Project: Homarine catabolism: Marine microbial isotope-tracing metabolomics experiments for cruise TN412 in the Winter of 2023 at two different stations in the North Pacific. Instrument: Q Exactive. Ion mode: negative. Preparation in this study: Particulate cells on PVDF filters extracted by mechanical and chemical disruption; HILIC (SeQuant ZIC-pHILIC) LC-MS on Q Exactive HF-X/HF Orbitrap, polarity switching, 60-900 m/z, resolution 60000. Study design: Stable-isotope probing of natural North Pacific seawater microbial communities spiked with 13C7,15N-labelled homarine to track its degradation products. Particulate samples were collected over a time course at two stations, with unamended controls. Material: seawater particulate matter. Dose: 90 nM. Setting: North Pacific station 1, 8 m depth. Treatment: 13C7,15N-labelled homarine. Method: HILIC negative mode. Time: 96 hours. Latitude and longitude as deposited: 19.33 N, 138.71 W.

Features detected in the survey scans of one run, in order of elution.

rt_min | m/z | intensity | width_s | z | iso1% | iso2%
1.13 | 218.068 | 4.6e4 | 17 | - | - | -
1.15 | 99.055 | 4.5e4 | 15 | - | - | -
1.21 | 73.016 | 5.8e4 | 8 | - | - | -
1.23 | 76.987 | 2.8e5 | 7 | - | - | -
1.23 | 61.036 | 7.1e4 | 5 | - | - | -
1.23 | 121.029 | 5.9e4 | 13 | - | - | -
1.24 | 165.041 | 4.7e4 | 17 | - | - | -
1.26 | 61.001 | 4.1e5 | 82 | - | - | -
1.30 | 159.030 | 6.9e4 | 4 | - | - | -
1.32 | 121.040 | 3.3e5 | 6 | - | - | -
1.32 | 161.083 | 3.1e5 | 18 | - | - | -
1.32 | 94.029 | 1.8e5 | 18 | - | - | -
1.32 | 148.062 | 1.8e5 | 5 | - | - | -
1.32 | 117.020 | 1.5e5 | 4 | - | - | -
1.32 | 166.062 | 1.3e5 | 16 | - | - | -
1.32 | 298.943 | 1.1e5 | 8 | - | - | -
1.32 | 137.071 | 1.1e5 | 6 | - | - | -
1.32 | 199.073 | 1.0e5 | 11 | - | - | -
1.32 | 93.028 | 1.0e5 | 8 | - | - | -
1.32 | 146.046 | 1.0e5 | 4 | - | - | -
1.32 | 66.017 | 6.9e4 | 34 | - | - | -
1.32 | 132.039 | 6.7e4 | 46 | - | - | -
1.32 | 242.105 | 6.6e4 | 31 | - | - | -
1.32 | 126.066 | 5.2e4 | 18 | - | - | -
1.32 | 115.039 | 4.5e4 | 53 | - | - | -
1.32 | 137.054 | 4.5e4 | 32 | - | - | -
1.33 | 61.017 | 1.2e5 | 37 | - | - | -
1.33 | 265.148 | 7.7e4 | 12 | - | - | -
1.33 | 365.061 | 7.3e4 | 7 | - | - | -
1.37 | 315.064 | 7.6e4 | 10 | - | - | -
1.37 | 61.036 | 4.5e4 | 19 | - | - | -
1.38 | 351.045 | 1.7e5 | 8 | - | - | -
1.40 | 301.048 | 1.4e5 | 7 | - | - | -
1.40 | 214.081 | 1.1e5 | 18 | - | - | -
1.43 | 149.071 | 5.5e4 | 6 | - | - | -
1.44 | 287.033 | 9.0e4 | 6 | - | - | -
1.44 | 114.935 | 7.0e4 | 16 | - | - | -
1.46 | 117.020 | 9.5e4 | 9 | - | - | -
1.46 | 371.078 | 5.1e4 | 12 | - | - | -
1.46 | 119.043 | 4.9e4 | 10 | - | - | -
1.46 | 115.014 | 4.7e4 | 15 | - | - | -
1.47 | 237.036 | 1.1e5 | 6 | - | - | -
1.47 | 166.062 | 7.0e4 | 7 | - | - | -
1.47 | 387.170 | 5.7e4 | 8 | - | - | -
1.49 | 293.176 | 3.4e5 | 12 | 1 | 23 | -
1.49 | 309.171 | 2.4e5 | 10 | 1 | 26 | -
1.49 | 227.202 | 1.3e5 | 14 | - | - | -
1.49 | 225.186 | 1.1e5 | 12 | - | - | -
1.49 | 272.260 | 6.8e4 | 28 | - | - | -
1.49 | 291.197 | 5.4e4 | 11 | - | - | -
1.49 | 353.010 | 4.9e4 | 7 | - | - | -
1.50 | 199.170 | 4.2e5 | 10 | 1 | 14 | -
1.50 | 269.213 | 9.7e4 | 13 | - | - | -
1.50 | 229.084 | 7.1e4 | 15 | - | - | -
1.50 | 176.094 | 7.0e4 | 12 | - | - | -
1.50 | 289.181 | 5.9e4 | 13 | - | - | -
1.50 | 323.223 | 4.6e4 | 6 | - | - | -
1.52 | 256.192 | 1.2e5 | 9 | - | - | -
1.52 | 221.154 | 5.6e4 | 16 | - | - | -
1.53 | 329.128 | 7.2e4 | 8 | - | - | -
1.55 | 214.081 | 1.1e5 | 18 | - | - | -
1.55 | 185.154 | 6.2e4 | 10 | - | - | -
1.55 | 401.088 | 6.1e4 | 8 | - | - | -
1.58 | 118.992 | 2.2e5 | 5 | - | - | -
1.58 | 473.283 | 6.1e4 | 16 | - | - | -
1.59 | 162.982 | 3.1e5 | 5 | - | - | -
1.61 | 171.138 | 3.4e5 | 8 | 1 | 9 | -
1.61 | 189.078 | 3.1e5 | 15 | - | - | -
1.61 | 152.046 | 1.1e5 | 14 | - | - | -
1.61 | 170.047 | 9.3e4 | 8 | - | - | -
1.61 | 211.074 | 8.9e4 | 13 | - | - | -
1.61 | 187.081 | 7.0e4 | 10 | - | - | -
1.61 | 149.071 | 6.5e4 | 5 | - | - | -
1.61 | 149.054 | 6.5e4 | 62 | - | - | -
1.61 | 158.055 | 6.1e4 | 57 | - | - | -
1.61 | 154.061 | 5.5e4 | 60 | - | - | -
1.61 | 226.110 | 5.3e4 | 17 | - | - | -
1.61 | 141.066 | 5.1e4 | 27 | - | - | -
1.61 | 266.116 | 4.5e4 | 7 | - | - | -
1.61 | 73.016 | 4.5e4 | 8 | - | - | -
1.61 | 123.030 | 4.5e4 | 32 | - | - | -
1.62 | 165.040 | 1.0e5 | 6 | - | - | -
1.62 | 61.027 | 6.7e4 | 57 | - | - | -
1.62 | 225.113 | 6.7e4 | 5 | - | - | -
1.62 | 241.085 | 6.0e4 | 57 | - | - | -
1.62 | 164.057 | 5.2e4 | 8 | - | - | -
1.64 | 209.095 | 2.5e5 | 7 | - | - | -
1.65 | 137.046 | 1.1e5 | 11 | - | - | -
1.65 | 288.998 | 7.1e4 | 7 | - | - | -
1.65 | 116.034 | 5.7e4 | 31 | - | - | -
1.65 | 80.024 | 5.6e4 | 9 | - | - | -
1.65 | 108.044 | 5.2e4 | 18 | - | - | -
1.65 | 215.105 | 5.2e4 | 15 | - | - | -
1.67 | 160.051 | 2.1e5 | 8 | - | - | -
1.67 | 133.040 | 1.9e5 | 11 | - | - | -
1.67 | 173.118 | 8.8e4 | 6 | - | - | -
1.67 | 137.054 | 6.7e4 | 46 | - | - | -
1.67 | 112.039 | 5.8e4 | 19 | - | - | -
1.67 | 175.098 | 5.1e4 | 7 | - | - | -
1.67 | 252.101 | 5.0e4 | 16 | - | - | -
